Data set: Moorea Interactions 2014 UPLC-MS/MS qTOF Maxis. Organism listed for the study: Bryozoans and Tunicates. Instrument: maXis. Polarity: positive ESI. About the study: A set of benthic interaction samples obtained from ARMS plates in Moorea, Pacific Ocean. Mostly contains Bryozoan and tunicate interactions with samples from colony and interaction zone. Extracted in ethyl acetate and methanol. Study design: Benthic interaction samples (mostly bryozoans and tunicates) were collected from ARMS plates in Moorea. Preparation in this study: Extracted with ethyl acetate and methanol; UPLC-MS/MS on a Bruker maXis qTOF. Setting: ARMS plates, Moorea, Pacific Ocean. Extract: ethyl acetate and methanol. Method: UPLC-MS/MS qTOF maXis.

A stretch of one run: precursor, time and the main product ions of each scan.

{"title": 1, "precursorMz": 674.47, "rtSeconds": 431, "masses": [144.99, 164.91, 260.76, 279.83, 348.62, 388.63, 390.69, 393.68, 474.60, 501.70, 502.72, 519.68, 520.68, 521.67], "heights": [13.0, 13.8, 12.5, 16.8, 14.1, 12.8, 13.3, 12.5, 14.6, 25.5, 31.1, 100.0, 35.1, 13.6]}

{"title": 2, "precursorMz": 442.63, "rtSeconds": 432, "masses": [120.87, 148.82, 188.04, 216.85, 225.78, 236.37, 268.76, 273.73, 310.88, 316.70, 318.36, 324.12, 442.63, 442.71], "heights": [16.1, 22.0, 16.5, 17.5, 17.2, 17.2, 17.2, 18.6, 19.2, 18.2, 16.8, 18.9, 100.0, 16.8]}

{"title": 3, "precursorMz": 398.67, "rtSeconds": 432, "masses": [97.31, 121.91, 158.68, 164.83, 168.85, 198.75, 224.75, 233.06, 235.79, 293.76, 320.70, 324.68, 352.80, 398.67], "heights": [25.7, 25.7, 25.7, 24.0, 24.6, 34.4, 26.8, 29.0, 24.6, 31.7, 25.7, 27.3, 24.0, 100.0]}

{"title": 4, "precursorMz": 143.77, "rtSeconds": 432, "masses": [103.79, 114.87, 115.78, 121.77, 131.75, 134.73], "heights": [100.0, 24.3, 40.6, 63.1, 26.1, 26.1]}

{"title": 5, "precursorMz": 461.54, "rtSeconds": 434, "masses": [157.29, 181.83, 207.81, 225.78, 238.70, 247.73, 263.94, 267.72, 373.75, 387.11, 401.61, 414.54, 459.52, 459.55], "heights": [54.8, 64.5, 89.3, 50.5, 55.9, 72.0, 50.5, 55.9, 51.6, 60.2, 55.9, 50.5, 100.0, 55.9]}

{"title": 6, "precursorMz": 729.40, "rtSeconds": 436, "masses": [67.44, 70.95, 108.09, 183.78, 274.83, 324.55, 337.57, 338.75, 339.75, 375.64, 377.63, 400.32, 441.19, 571.57], "heights": [30.2, 29.0, 32.1, 51.2, 28.4, 30.2, 34.0, 100.0, 30.9, 43.8, 28.4, 32.1, 37.6, 38.3]}

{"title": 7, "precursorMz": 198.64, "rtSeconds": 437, "masses": [73.41, 101.79, 108.77, 132.69, 138.73, 140.73, 156.71, 156.73, 158.72, 164.81, 174.70, 174.77, 175.69, 186.70], "heights": [30.6, 38.8, 40.3, 34.3, 44.8, 100.0, 45.5, 41.8, 30.6, 33.6, 36.5, 36.5, 33.6, 35.1]}

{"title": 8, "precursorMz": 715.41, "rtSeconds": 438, "masses": [79.17, 107.79, 125.59, 126.76, 161.77, 198.83, 338.75, 339.75, 436.64, 461.59, 556.61, 557.63, 558.63, 573.60], "heights": [62.0, 83.7, 57.6, 62.0, 56.5, 66.3, 100.0, 56.5, 57.6, 52.2, 93.5, 73.9, 81.5, 79.3]}

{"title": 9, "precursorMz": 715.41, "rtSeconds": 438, "masses": [148.85, 161.78, 183.78, 190.84, 250.85, 274.55, 303.66, 324.75, 338.74, 378.67, 387.63, 412.25, 557.65, 573.59], "heights": [55.8, 46.9, 56.6, 44.2, 50.4, 46.0, 43.4, 100.0, 91.2, 72.6, 50.4, 51.3, 43.4, 50.4]}

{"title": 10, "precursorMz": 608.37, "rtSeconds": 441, "masses": [57.79, 110.73, 148.90, 195.76, 208.66, 224.74, 246.65, 293.38, 303.70, 310.40, 352.70, 354.45, 444.18, 608.38], "heights": [19.9, 20.3, 21.9, 22.7, 20.7, 19.9, 20.3, 20.3, 23.9, 19.5, 29.5, 21.9, 20.7, 100.0]}

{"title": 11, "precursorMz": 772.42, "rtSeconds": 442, "masses": [45.25, 72.80, 103.94, 124.80, 153.84, 156.17, 183.39, 183.78, 393.72, 522.41, 590.63, 615.63, 658.23, 770.30], "heights": [20.1, 21.9, 20.5, 21.0, 20.5, 19.6, 20.1, 100.0, 19.6, 24.2, 25.6, 21.9, 24.7, 24.7]}

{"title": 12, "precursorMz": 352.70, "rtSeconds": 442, "masses": [94.93, 96.95, 103.95, 121.91, 122.92, 130.79, 131.82, 160.88, 163.85, 194.66, 218.58, 252.77, 317.43, 330.68], "heights": [72.3, 75.4, 75.4, 100.0, 80.0, 76.9, 76.9, 73.8, 70.8, 69.2, 80.0, 80.0, 67.7, 75.4]}

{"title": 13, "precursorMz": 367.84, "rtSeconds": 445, "masses": [122.85, 123.99, 145.12, 148.86, 166.85, 200.76, 202.74, 229.88, 255.90, 277.71, 294.73, 348.66, 367.79, 367.84], "heights": [48.1, 46.3, 46.3, 43.5, 52.8, 45.4, 43.5, 43.5, 51.9, 44.4, 46.3, 43.5, 49.1, 100.0]}

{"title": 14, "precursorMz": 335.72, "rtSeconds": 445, "masses": [109.93, 110.42, 110.90, 135.90, 151.86, 165.83, 194.78, 200.81, 212.75, 223.77, 224.47, 224.77, 225.78, 335.71], "heights": [7.5, 7.8, 6.1, 7.2, 11.6, 6.2, 24.1, 6.0, 5.8, 100.0, 6.8, 25.2, 5.8, 35.1]}

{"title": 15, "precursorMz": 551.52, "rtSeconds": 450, "masses": [103.94, 154.77, 172.74, 183.78, 184.78, 199.90, 220.75, 252.59, 308.42, 347.63, 348.70, 449.77, 530.40, 551.51], "heights": [42.6, 21.1, 24.0, 100.0, 40.9, 21.5, 24.4, 24.8, 22.3, 21.5, 21.9, 23.1, 31.0, 24.8]}

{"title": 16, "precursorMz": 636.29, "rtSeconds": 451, "masses": [93.71, 158.71, 173.36, 202.74, 238.68, 280.56, 294.64, 352.70, 353.71, 383.30, 524.35, 580.32, 581.32, 634.36], "heights": [25.9, 21.4, 21.4, 23.2, 24.5, 24.1, 25.0, 100.0, 22.8, 25.0, 25.0, 61.6, 35.3, 23.7]}

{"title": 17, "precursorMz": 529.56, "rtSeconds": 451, "masses": [98.82, 104.95, 106.51, 151.91, 161.83, 187.85, 227.87, 298.77, 374.61, 390.59, 423.56, 460.80, 526.38, 529.56], "heights": [19.6, 21.7, 20.0, 28.1, 24.3, 23.0, 97.5, 19.6, 21.7, 23.0, 22.6, 23.4, 20.0, 100.0]}

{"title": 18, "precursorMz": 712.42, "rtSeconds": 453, "masses": [158.71, 324.75, 338.75, 377.74, 381.93, 407.58, 409.46, 555.62, 556.63, 557.64, 558.63, 573.60, 574.61, 710.28], "heights": [35.5, 39.6, 30.0, 53.8, 28.9, 27.4, 31.0, 100.0, 34.0, 31.0, 40.6, 67.0, 34.0, 41.6]}

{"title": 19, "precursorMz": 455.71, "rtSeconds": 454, "masses": [98.42, 117.68, 129.86, 155.34, 191.80, 199.88, 200.89, 262.73, 282.81, 283.81, 294.72, 312.71, 330.70, 455.72], "heights": [18.0, 17.7, 15.0, 14.4, 15.6, 68.0, 24.5, 14.7, 100.0, 30.8, 14.1, 22.5, 14.7, 31.7]}

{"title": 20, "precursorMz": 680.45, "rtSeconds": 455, "masses": [161.77, 284.46, 304.98, 348.64, 352.71, 385.57, 466.11, 541.63, 542.64, 543.63, 660.50, 678.33, 680.34, 680.44], "heights": [26.3, 31.7, 28.0, 37.1, 100.0, 25.3, 31.7, 33.9, 29.0, 32.8, 27.4, 64.5, 65.0, 38.2]}

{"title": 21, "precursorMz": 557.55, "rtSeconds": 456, "masses": [63.58, 94.95, 120.88, 140.74, 146.88, 223.25, 232.75, 255.86, 256.85, 310.82, 320.62, 328.84, 380.27, 557.55], "heights": [18.4, 21.1, 18.8, 16.4, 25.4, 17.2, 22.3, 92.6, 30.5, 18.4, 19.9, 18.0, 16.8, 100.0]}

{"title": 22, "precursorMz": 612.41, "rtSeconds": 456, "masses": [58.41, 128.86, 152.85, 166.84, 184.84, 190.84, 216.82, 221.78, 234.76, 255.86, 280.67, 360.31, 399.64, 403.64], "heights": [51.1, 58.5, 52.1, 53.2, 58.5, 52.1, 52.1, 53.2, 100.0, 51.1, 52.1, 54.2, 55.3, 53.2]}

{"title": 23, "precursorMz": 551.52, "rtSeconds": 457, "masses": [103.94, 137.87, 140.73, 162.78, 183.78, 240.70, 259.73, 295.78, 306.70, 344.60, 375.44, 440.75, 511.41, 551.40], "heights": [39.0, 34.0, 34.6, 34.0, 100.0, 31.4, 41.5, 33.3, 34.6, 31.4, 33.3, 32.1, 33.3, 49.0]}

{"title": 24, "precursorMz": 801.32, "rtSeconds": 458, "masses": [53.20, 68.36, 155.26, 183.78, 184.79, 330.66, 337.77, 366.74, 367.73, 398.60, 405.66, 472.05, 798.30, 801.33], "heights": [17.2, 16.5, 15.1, 100.0, 15.1, 16.2, 23.2, 24.9, 19.5, 16.5, 29.0, 16.8, 19.2, 16.2]}

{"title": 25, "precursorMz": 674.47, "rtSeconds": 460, "masses": [99.74, 134.92, 167.84, 263.85, 292.42, 348.64, 387.30, 501.70, 503.70, 519.68, 520.67, 535.64, 619.97, 672.37], "heights": [12.7, 13.9, 10.4, 13.3, 10.0, 9.6, 11.2, 14.7, 12.4, 100.0, 15.1, 12.7, 10.0, 11.2]}

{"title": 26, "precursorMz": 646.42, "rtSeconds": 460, "masses": [81.87, 206.16, 225.43, 251.72, 294.81, 329.66, 332.74, 334.48, 334.69, 335.69, 361.71, 364.55, 366.61, 514.48], "heights": [16.8, 16.5, 15.3, 15.0, 16.5, 16.2, 29.6, 15.9, 100.0, 36.1, 16.5, 15.9, 24.3, 15.0]}

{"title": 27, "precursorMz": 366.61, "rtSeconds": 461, "masses": [50.77, 102.76, 107.06, 136.84, 140.69, 159.73, 160.80, 169.76, 194.73, 228.71, 231.70, 243.67, 361.55, 366.62], "heights": [51.1, 58.7, 51.1, 45.7, 48.9, 54.3, 50.0, 45.7, 44.6, 44.6, 47.8, 53.3, 48.9, 100.0]}

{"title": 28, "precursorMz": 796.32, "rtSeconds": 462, "masses": [133.00, 149.57, 157.28, 176.30, 183.78, 334.68, 335.70, 362.68, 366.64, 396.57, 404.67, 405.64, 641.59, 792.31], "heights": [48.6, 43.0, 56.1, 42.1, 100.0, 66.4, 43.9, 46.7, 54.2, 43.0, 81.3, 62.6, 63.6, 46.7]}

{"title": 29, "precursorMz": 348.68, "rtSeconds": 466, "masses": [58.93, 77.51, 116.89, 133.45, 134.87, 144.80, 144.87, 195.70, 218.72, 294.73, 312.71, 330.69, 348.63, 348.67], "heights": [48.5, 43.9, 39.4, 38.6, 40.2, 43.9, 44.7, 38.6, 60.6, 100.0, 62.9, 61.4, 44.7, 38.6]}

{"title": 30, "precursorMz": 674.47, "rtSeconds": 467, "masses": [103.90, 250.84, 263.84, 345.43, 360.63, 372.61, 451.71, 501.70, 519.68, 520.68, 521.68, 560.67, 634.36, 671.41], "heights": [18.0, 18.6, 28.4, 16.3, 23.5, 18.0, 17.0, 19.9, 100.0, 32.7, 30.4, 17.3, 20.9, 16.3]}

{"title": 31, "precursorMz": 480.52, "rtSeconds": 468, "masses": [132.87, 165.87, 200.84, 200.88, 201.89, 202.77, 234.77, 260.17, 302.40, 354.66, 355.68, 477.62, 480.52, 480.57], "heights": [39.7, 50.8, 36.5, 44.4, 39.7, 34.1, 35.7, 43.7, 38.1, 49.2, 34.1, 41.3, 100.0, 38.1]}

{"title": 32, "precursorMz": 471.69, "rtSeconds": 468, "masses": [93.92, 127.94, 135.91, 139.51, 165.82, 171.38, 204.64, 236.08, 282.81, 283.82, 320.67, 324.72, 469.55, 471.55], "heights": [26.5, 25.9, 25.4, 30.7, 25.9, 27.5, 27.5, 33.3, 100.0, 29.6, 25.9, 40.7, 28.1, 27.0]}

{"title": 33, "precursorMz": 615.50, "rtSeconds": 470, "masses": [130.88, 134.89, 141.11, 158.83, 183.64, 225.83, 246.76, 251.63, 261.46, 280.54, 303.79, 334.68, 341.41, 356.68], "heights": [17.2, 12.9, 14.8, 12.4, 12.2, 15.1, 14.4, 13.2, 12.2, 12.9, 12.0, 100.0, 11.7, 13.4]}

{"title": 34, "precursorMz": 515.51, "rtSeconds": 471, "masses": [48.06, 108.85, 138.85, 174.86, 201.80, 234.76, 250.69, 265.71, 283.78, 303.67, 343.64, 403.57, 455.58, 515.51], "heights": [42.4, 39.4, 37.9, 35.6, 43.2, 55.3, 42.4, 38.6, 40.9, 39.4, 47.0, 59.1, 48.5, 100.0]}

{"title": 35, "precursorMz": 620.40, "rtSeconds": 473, "masses": [82.95, 122.62, 156.87, 252.73, 256.76, 340.66, 414.50, 515.34, 559.41, 616.48, 617.42, 618.36, 618.40, 620.41], "heights": [33.6, 40.3, 35.1, 32.8, 41.8, 43.3, 38.1, 32.8, 61.2, 34.3, 41.8, 100.0, 66.4, 72.4]}

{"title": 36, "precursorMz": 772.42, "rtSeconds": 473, "masses": [183.78, 184.18, 250.76, 285.71, 292.68, 366.73, 385.66, 391.66, 420.58, 588.61, 658.22, 659.22, 769.24, 772.43], "heights": [100.0, 7.9, 7.6, 7.3, 7.3, 12.9, 7.9, 13.2, 11.4, 7.5, 8.1, 7.3, 7.6, 14.1]}

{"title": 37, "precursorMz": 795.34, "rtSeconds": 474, "masses": [114.90, 125.82, 126.87, 183.78, 232.64, 321.05, 404.65, 420.57, 447.60, 478.69, 601.82, 634.96, 654.51, 659.03], "heights": [18.4, 17.0, 18.0, 100.0, 18.4, 20.8, 24.8, 17.7, 19.0, 16.7, 18.0, 17.0, 17.0, 16.7]}

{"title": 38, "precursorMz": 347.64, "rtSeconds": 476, "masses": [168.83, 178.86, 191.30, 194.81, 202.82, 218.82, 219.84, 267.68, 274.71, 300.71, 331.71, 334.62, 335.62, 347.64], "heights": [19.1, 23.9, 19.9, 23.9, 19.9, 100.0, 19.1, 19.5, 22.3, 19.1, 22.7, 32.3, 19.9, 19.5]}

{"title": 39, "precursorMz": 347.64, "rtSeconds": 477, "masses": [120.90, 160.88, 172.85, 195.70, 218.83, 250.82, 256.48, 263.84, 278.65, 279.69, 306.67, 324.66, 334.62, 347.64], "heights": [42.7, 48.2, 39.1, 50.0, 57.3, 46.4, 53.6, 63.6, 47.3, 42.7, 50.0, 53.6, 93.7, 100.0]}

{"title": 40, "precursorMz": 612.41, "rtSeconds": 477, "masses": [50.72, 110.90, 120.91, 124.90, 144.88, 170.85, 172.82, 194.80, 200.77, 234.77, 256.72, 274.70, 312.70, 608.40], "heights": [53.3, 76.6, 62.6, 100.0, 51.4, 53.3, 73.8, 51.4, 51.4, 68.2, 65.4, 78.5, 58.0, 55.1]}

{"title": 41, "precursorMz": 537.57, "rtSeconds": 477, "masses": [101.37, 103.94, 104.94, 122.90, 152.81, 180.52, 183.79, 234.76, 296.66, 370.62, 469.51, 534.45, 537.48, 537.56], "heights": [62.4, 100.0, 66.7, 58.1, 53.8, 62.4, 88.2, 49.5, 59.1, 52.7, 50.5, 49.5, 49.5, 64.5]}

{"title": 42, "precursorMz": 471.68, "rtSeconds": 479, "masses": [121.84, 140.93, 172.83, 181.69, 219.96, 250.85, 255.59, 282.81, 282.85, 283.81, 313.69, 406.69, 452.48, 469.74], "heights": [7.4, 7.6, 8.1, 9.1, 7.1, 7.3, 11.8, 100.0, 9.4, 28.8, 9.3, 7.6, 7.8, 7.1]}

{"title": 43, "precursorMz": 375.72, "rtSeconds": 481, "masses": [95.16, 104.53, 136.71, 144.83, 146.91, 149.88, 154.69, 175.70, 204.35, 242.70, 281.64, 290.69, 294.72, 338.69], "heights": [89.2, 53.8, 100.0, 56.9, 70.7, 58.4, 76.9, 58.4, 75.4, 69.2, 58.4, 63.1, 75.4, 64.6]}

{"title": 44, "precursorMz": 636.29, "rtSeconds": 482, "masses": [47.49, 226.59, 256.76, 334.68, 334.70, 362.36, 524.34, 525.36, 580.31, 581.32, 582.33, 634.36, 634.44, 636.29], "heights": [12.4, 18.1, 17.7, 20.7, 17.5, 12.2, 29.6, 20.7, 100.0, 30.1, 12.8, 31.8, 12.8, 25.8]}

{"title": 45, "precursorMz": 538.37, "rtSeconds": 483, "masses": [128.70, 143.08, 180.76, 194.76, 200.74, 220.79, 338.94, 415.44, 485.47, 493.52, 534.41, 534.49, 536.60, 538.37], "heights": [7.1, 6.0, 6.5, 6.7, 6.7, 7.3, 6.4, 6.3, 6.8, 6.5, 9.8, 6.5, 6.1, 100.0]}

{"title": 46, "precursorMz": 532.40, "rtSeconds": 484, "masses": [96.88, 134.83, 135.90, 156.83, 309.44, 330.68, 496.34, 514.42, 515.29, 515.43, 516.42, 530.42, 532.41, 532.47], "heights": [11.8, 10.0, 11.2, 11.0, 10.0, 10.4, 10.4, 70.3, 11.8, 39.6, 11.2, 10.4, 100.0, 25.3]}

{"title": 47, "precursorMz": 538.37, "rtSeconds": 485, "masses": [103.94, 222.74, 231.74, 242.77, 278.72, 312.70, 389.70, 501.42, 506.46, 524.37, 535.41, 536.50, 538.37, 538.49], "heights": [50.7, 21.5, 23.9, 26.3, 23.9, 23.9, 27.3, 23.0, 26.3, 25.4, 44.0, 27.8, 100.0, 34.4]}

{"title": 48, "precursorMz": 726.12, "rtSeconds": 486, "masses": [94.94, 139.85, 177.82, 183.78, 338.60, 441.62, 456.18, 501.94, 528.42, 658.24, 659.23, 660.24, 700.21, 721.72], "heights": [18.0, 20.4, 20.1, 16.6, 17.2, 18.7, 18.3, 18.3, 19.7, 100.0, 31.3, 31.7, 17.2, 16.9]}

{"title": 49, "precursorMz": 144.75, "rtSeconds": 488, "masses": [103.79, 121.77, 130.85, 131.76], "heights": [61.8, 100.0, 37.3, 52.7]}

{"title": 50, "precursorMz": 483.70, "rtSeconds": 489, "masses": [52.77, 67.64, 75.32, 76.92, 101.93, 108.93, 162.85, 227.87, 228.87, 282.81, 283.82, 404.62, 483.64, 483.70], "heights": [17.9, 17.3, 17.3, 15.5, 15.1, 19.1, 16.4, 100.0, 30.0, 91.8, 38.5, 16.7, 28.2, 44.6]}

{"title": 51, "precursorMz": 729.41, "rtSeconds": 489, "masses": [49.54, 156.78, 183.78, 291.23, 307.69, 332.64, 338.75, 339.76, 588.61, 589.60, 638.08, 663.78, 726.41, 729.37], "heights": [21.1, 28.7, 44.8, 25.1, 22.4, 23.3, 100.0, 22.9, 24.7, 22.9, 23.3, 22.4, 23.3, 29.6]}

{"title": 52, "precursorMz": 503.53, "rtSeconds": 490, "masses": [156.85, 158.87, 233.74, 235.75, 250.73, 253.75, 309.22, 381.62, 388.75, 391.59, 442.64, 443.59, 500.46, 503.53], "heights": [50.5, 82.4, 58.3, 100.0, 53.9, 67.0, 51.7, 56.1, 54.9, 73.6, 51.7, 68.1, 63.7, 74.7]}

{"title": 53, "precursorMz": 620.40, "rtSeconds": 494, "masses": [169.82, 234.76, 249.78, 303.55, 308.71, 356.66, 364.71, 405.65, 466.54, 562.47, 616.45, 618.39, 620.36, 620.41], "heights": [32.6, 29.8, 32.0, 28.7, 29.2, 48.3, 33.2, 29.2, 100.0, 43.8, 38.2, 44.9, 36.0, 80.3]}

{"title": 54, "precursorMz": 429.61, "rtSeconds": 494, "masses": [96.96, 129.81, 134.81, 161.77, 162.69, 213.55, 313.70, 317.66, 384.62, 426.66, 427.66, 429.54, 429.60, 429.64], "heights": [19.7, 25.0, 20.7, 21.6, 26.4, 24.5, 23.6, 100.0, 21.2, 31.2, 22.6, 22.6, 37.5, 31.7]}

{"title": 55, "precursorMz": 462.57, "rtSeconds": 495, "masses": [76.75, 150.82, 150.90, 166.84, 186.85, 213.27, 249.74, 336.66, 350.62, 351.62, 368.14, 416.64, 460.58, 462.58], "heights": [58.5, 50.0, 45.8, 47.9, 47.9, 46.8, 49.0, 55.3, 100.0, 56.4, 52.1, 50.0, 51.1, 85.1]}

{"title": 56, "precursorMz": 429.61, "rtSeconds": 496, "masses": [81.89, 90.83, 106.15, 136.77, 166.31, 200.50, 204.33, 244.72, 253.62, 317.66, 318.66, 357.70, 382.62, 429.60], "heights": [18.2, 16.1, 18.9, 21.3, 19.9, 17.8, 17.8, 17.1, 17.1, 100.0, 32.9, 16.4, 17.8, 66.1]}

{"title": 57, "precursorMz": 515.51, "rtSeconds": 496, "masses": [173.85, 201.80, 219.79, 247.73, 248.73, 265.72, 266.71, 321.68, 343.63, 403.56, 404.56, 455.58, 456.58, 515.50], "heights": [9.2, 24.6, 12.8, 48.7, 9.6, 33.7, 18.0, 10.2, 24.5, 43.7, 13.0, 29.8, 15.1, 100.0]}

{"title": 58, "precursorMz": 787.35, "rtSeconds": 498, "masses": [103.94, 115.51, 183.78, 184.78, 226.59, 260.60, 429.61, 430.61, 533.97, 555.95, 576.07, 716.37, 783.36, 787.36], "heights": [13.3, 14.6, 100.0, 41.7, 14.4, 13.6, 33.5, 15.2, 13.3, 14.6, 13.8, 13.0, 16.8, 13.3]}

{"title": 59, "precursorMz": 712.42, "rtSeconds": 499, "masses": [161.77, 178.89, 274.76, 283.85, 324.76, 332.26, 338.75, 539.65, 540.66, 557.63, 558.64, 573.60, 574.60, 576.60], "heights": [21.7, 18.6, 21.7, 32.4, 51.7, 18.3, 41.4, 29.7, 19.0, 100.0, 93.1, 30.0, 34.5, 23.1]}

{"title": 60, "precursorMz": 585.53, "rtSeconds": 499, "masses": [94.94, 129.58, 143.70, 172.86, 228.79, 283.84, 284.84, 299.72, 420.59, 452.76, 526.37, 527.40, 543.36, 585.53], "heights": [17.0, 17.0, 47.8, 17.7, 18.8, 60.5, 19.6, 18.1, 37.7, 20.3, 21.0, 18.1, 17.7, 100.0]}

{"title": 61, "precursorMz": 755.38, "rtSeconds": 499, "masses": [144.87, 146.46, 146.75, 160.87, 161.77, 179.30, 183.78, 306.81, 364.72, 365.73, 391.67, 585.34, 695.34, 753.34], "heights": [36.5, 29.0, 29.6, 31.7, 32.8, 36.5, 66.1, 40.3, 100.0, 34.4, 45.2, 29.6, 43.0, 36.5]}

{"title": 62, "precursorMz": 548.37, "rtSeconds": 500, "masses": [271.82, 308.65, 475.47, 476.46, 488.44, 502.44, 503.45, 504.45, 520.42, 521.42, 530.40, 545.51, 548.37, 548.47], "heights": [15.7, 10.4, 29.0, 14.4, 12.5, 25.2, 22.4, 15.1, 39.6, 11.4, 14.0, 17.6, 100.0, 30.5]}

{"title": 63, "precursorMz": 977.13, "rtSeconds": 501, "masses": [82.58, 226.59, 302.72, 374.73, 376.70, 380.69, 380.74, 484.72, 501.72, 505.64, 551.49, 618.39, 619.39, 620.39], "heights": [26.1, 25.5, 26.6, 35.9, 26.6, 92.4, 25.0, 27.7, 28.3, 28.8, 29.9, 100.0, 79.3, 31.5]}

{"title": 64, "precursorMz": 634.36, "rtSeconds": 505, "masses": [68.11, 68.94, 106.92, 108.87, 217.66, 226.59, 344.47, 346.65, 380.62, 553.53, 574.44, 625.57, 631.41, 634.37], "heights": [44.3, 64.2, 50.9, 45.3, 46.2, 100.0, 51.9, 45.3, 46.2, 52.8, 67.9, 49.0, 66.9, 82.0]}

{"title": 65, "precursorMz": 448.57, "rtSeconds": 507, "masses": [136.81, 138.85, 170.79, 248.17, 252.73, 323.70, 340.70, 370.64, 372.61, 380.68, 388.61, 389.68, 446.59, 446.66], "heights": [47.4, 45.3, 44.2, 52.6, 53.7, 57.9, 46.3, 46.3, 57.9, 100.0, 54.7, 50.5, 75.8, 49.5]}

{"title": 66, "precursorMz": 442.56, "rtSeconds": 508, "masses": [94.94, 112.59, 255.85, 262.71, 263.84, 307.69, 308.67, 322.71, 340.69, 345.62, 358.68, 418.49, 440.64, 440.65], "heights": [36.3, 35.5, 47.4, 36.3, 35.5, 34.8, 33.3, 60.7, 100.0, 38.5, 94.1, 32.6, 33.3, 53.3]}

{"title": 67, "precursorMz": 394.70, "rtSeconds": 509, "masses": [62.06, 94.21, 122.92, 136.88, 169.23, 192.65, 196.81, 224.80, 236.79, 250.78, 276.71, 364.66, 377.75, 392.61], "heights": [37.4, 38.2, 36.6, 36.6, 50.4, 36.6, 100.0, 46.3, 39.0, 46.3, 35.0, 40.6, 37.4, 35.8]}

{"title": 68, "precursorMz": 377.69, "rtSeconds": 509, "masses": [112.35, 134.06, 134.90, 144.87, 156.85, 174.75, 233.75, 244.78, 264.68, 318.68, 330.71, 374.63, 374.73, 375.72], "heights": [71.8, 58.8, 54.1, 72.9, 68.2, 71.8, 54.1, 100.0, 54.1, 58.8, 62.4, 72.9, 69.4, 70.6]}

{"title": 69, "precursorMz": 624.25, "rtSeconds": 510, "masses": [91.28, 191.77, 235.74, 262.70, 282.67, 320.63, 369.64, 373.67, 394.64, 560.39, 561.39, 561.44, 622.39, 624.26], "heights": [15.9, 16.3, 19.8, 15.9, 18.4, 18.4, 19.8, 17.0, 15.9, 100.0, 44.5, 17.0, 25.4, 25.8]}

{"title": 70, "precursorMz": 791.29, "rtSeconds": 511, "masses": [75.60, 120.50, 183.78, 184.78, 185.78, 306.83, 366.74, 404.66, 450.51, 462.42, 489.54, 548.44, 560.51, 791.29], "heights": [9.7, 9.8, 100.0, 25.9, 9.1, 9.3, 13.7, 9.1, 9.3, 9.3, 9.1, 9.5, 9.1, 18.2]}

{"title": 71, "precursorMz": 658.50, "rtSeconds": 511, "masses": [110.94, 255.85, 263.85, 272.72, 277.85, 283.87, 304.65, 310.70, 501.69, 517.67, 519.68, 520.68, 655.53, 658.43], "heights": [21.6, 39.8, 41.6, 21.6, 25.1, 21.6, 21.2, 21.2, 71.0, 29.4, 100.0, 91.8, 26.8, 26.0]}

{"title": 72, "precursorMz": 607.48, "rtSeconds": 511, "masses": [90.76, 99.97, 108.79, 155.74, 274.83, 275.24, 293.69, 408.66, 463.68, 536.47, 541.55, 603.48, 604.58, 607.48], "heights": [13.0, 18.0, 13.3, 13.9, 13.6, 13.3, 15.4, 14.5, 14.2, 14.5, 13.3, 13.9, 21.9, 100.0]}

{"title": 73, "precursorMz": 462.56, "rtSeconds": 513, "masses": [122.85, 140.83, 212.82, 239.65, 248.72, 255.64, 338.83, 350.62, 352.64, 406.60, 407.58, 460.61, 462.57, 462.63], "heights": [31.8, 30.5, 31.8, 35.1, 35.1, 31.8, 30.5, 50.3, 32.4, 27.8, 26.5, 43.0, 100.0, 49.0]}

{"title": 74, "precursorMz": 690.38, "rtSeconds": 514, "masses": [120.77, 122.93, 515.69, 516.70, 533.67, 534.68, 535.59, 536.59, 633.41, 634.41, 687.40, 688.40, 690.31, 690.38], "heights": [27.7, 21.3, 33.3, 24.7, 75.7, 32.3, 100.0, 46.7, 95.7, 32.0, 22.3, 21.7, 33.7, 38.7]}

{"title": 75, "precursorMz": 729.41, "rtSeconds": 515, "masses": [167.81, 183.78, 271.83, 306.81, 338.75, 366.74, 377.68, 571.57, 573.60, 589.62, 670.38, 725.34, 727.39, 729.29], "heights": [25.1, 100.0, 19.7, 24.7, 83.0, 37.8, 28.4, 19.1, 23.1, 18.7, 19.4, 22.4, 19.1, 53.2]}

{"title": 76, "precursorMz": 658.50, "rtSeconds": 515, "masses": [155.91, 158.71, 159.94, 262.72, 279.65, 501.72, 502.71, 515.65, 516.65, 519.68, 521.69, 543.06, 618.39, 658.51], "heights": [40.8, 36.6, 45.1, 35.9, 36.6, 52.8, 100.0, 51.4, 36.6, 73.9, 45.1, 37.3, 43.7, 38.7]}

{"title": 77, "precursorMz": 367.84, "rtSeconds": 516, "masses": [74.43, 98.79, 100.90, 108.93, 115.87, 122.88, 156.85, 173.85, 234.52, 280.74, 290.58, 308.67, 362.36, 367.84], "heights": [20.5, 16.1, 15.7, 18.5, 21.7, 13.8, 14.6, 17.3, 18.9, 18.1, 13.8, 13.8, 14.2, 100.0]}

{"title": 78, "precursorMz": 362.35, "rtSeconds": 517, "masses": [88.17, 127.95, 135.73, 197.73, 197.79, 204.83, 220.69, 246.74, 310.70, 342.76, 344.68, 359.61, 360.65, 360.70], "heights": [37.5, 41.1, 49.1, 38.4, 38.4, 42.9, 42.0, 42.9, 36.6, 42.9, 42.9, 36.6, 100.0, 43.8]}

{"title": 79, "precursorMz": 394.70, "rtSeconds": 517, "masses": [69.25, 83.55, 99.18, 138.66, 150.90, 195.61, 197.83, 221.78, 222.76, 222.79, 258.81, 270.78, 327.70, 392.58], "heights": [100.0, 95.1, 70.5, 67.2, 68.8, 68.8, 75.4, 65.6, 65.6, 78.7, 68.8, 68.8, 67.2, 65.6]}

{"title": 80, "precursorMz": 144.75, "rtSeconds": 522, "masses": [50.26, 87.40, 103.79, 105.80, 121.77, 122.25, 133.74], "heights": [10.0, 32.0, 43.0, 50.0, 100.0, 5.0, 46.0]}

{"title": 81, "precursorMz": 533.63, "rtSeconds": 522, "masses": [53.35, 159.68, 218.75, 255.86, 256.85, 267.86, 278.72, 306.83, 328.72, 501.44, 530.39, 530.54, 531.50, 533.64], "heights": [19.4, 18.7, 18.7, 100.0, 24.2, 20.1, 17.0, 20.1, 17.0, 19.0, 19.4, 21.1, 30.8, 45.0]}

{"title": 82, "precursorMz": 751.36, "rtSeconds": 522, "masses": [146.75, 164.91, 167.81, 183.78, 293.85, 359.64, 386.67, 444.66, 534.65, 588.61, 613.60, 708.39, 747.44, 751.34], "heights": [43.6, 41.9, 96.6, 64.9, 52.1, 41.9, 62.4, 43.6, 45.3, 44.4, 51.3, 52.1, 50.4, 100.0]}

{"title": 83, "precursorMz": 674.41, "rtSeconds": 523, "masses": [116.51, 143.79, 161.77, 266.54, 338.79, 360.63, 389.59, 432.63, 515.65, 521.69, 535.58, 536.60, 553.57, 674.40], "heights": [24.7, 55.8, 59.5, 26.3, 28.4, 26.3, 31.1, 29.5, 35.3, 40.5, 41.6, 40.5, 78.4, 100.0]}

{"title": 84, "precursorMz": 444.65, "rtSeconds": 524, "masses": [134.86, 135.91, 152.81, 206.70, 235.42, 247.08, 312.70, 328.75, 373.68, 406.62, 439.07, 441.67, 442.63, 444.66], "heights": [51.4, 46.7, 49.5, 40.2, 50.5, 50.5, 52.3, 41.1, 41.1, 54.2, 43.0, 42.1, 58.9, 100.0]}

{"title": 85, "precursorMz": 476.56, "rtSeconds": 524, "masses": [112.37, 115.87, 122.84, 152.81, 153.81, 171.84, 218.79, 301.85, 310.42, 364.61, 365.61, 365.63, 472.65, 476.56], "heights": [14.7, 39.1, 11.6, 60.9, 16.0, 36.2, 17.6, 12.9, 12.7, 76.7, 17.3, 14.9, 17.8, 100.0]}

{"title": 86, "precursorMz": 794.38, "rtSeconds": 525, "masses": [63.98, 95.94, 170.09, 183.78, 294.67, 391.65, 404.66, 432.68, 490.46, 527.47, 735.41, 791.31, 794.34, 794.38], "heights": [7.0, 7.0, 7.8, 100.0, 7.0, 7.0, 11.2, 6.9, 7.6, 8.1, 14.6, 10.9, 11.8, 25.9]}

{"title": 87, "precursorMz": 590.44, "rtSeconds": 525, "masses": [106.58, 154.78, 192.79, 294.17, 388.57, 475.40, 478.50, 586.50, 587.59, 588.40, 588.43, 590.37, 590.45, 590.51], "heights": [32.5, 28.8, 30.1, 35.0, 51.5, 30.7, 31.3, 47.2, 53.4, 30.1, 37.4, 35.0, 100.0, 33.1]}

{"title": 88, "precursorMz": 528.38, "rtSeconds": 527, "masses": [120.87, 165.15, 194.71, 243.84, 282.81, 283.81, 314.65, 359.19, 482.46, 525.02, 528.38, 528.45, 528.55, 528.58], "heights": [24.9, 26.4, 28.4, 26.4, 79.6, 39.8, 26.4, 30.3, 27.9, 28.9, 100.0, 24.9, 24.9, 38.8]}

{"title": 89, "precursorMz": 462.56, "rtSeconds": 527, "masses": [47.14, 140.84, 141.83, 156.16, 157.81, 226.69, 257.68, 280.48, 332.75, 332.80, 350.62, 460.55, 460.74, 462.56], "heights": [13.6, 16.2, 17.4, 14.2, 15.0, 14.2, 20.7, 13.9, 16.2, 14.7, 54.6, 15.3, 14.2, 100.0]}

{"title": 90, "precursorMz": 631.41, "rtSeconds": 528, "masses": [122.84, 127.89, 216.78, 226.59, 251.88, 308.65, 598.43, 626.55, 628.41, 628.48, 628.59, 628.89, 629.51, 631.41], "heights": [62.2, 61.1, 53.3, 98.9, 63.3, 58.9, 55.6, 58.9, 54.4, 83.3, 54.4, 54.4, 77.8, 100.0]}

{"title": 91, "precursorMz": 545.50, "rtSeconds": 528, "masses": [168.83, 178.78, 182.78, 236.82, 292.70, 373.30, 396.67, 406.71, 433.56, 477.56, 542.54, 543.43, 543.51, 545.51], "heights": [24.9, 30.5, 32.4, 24.4, 33.8, 25.3, 25.3, 26.8, 39.4, 32.4, 63.4, 24.4, 29.1, 100.0]}
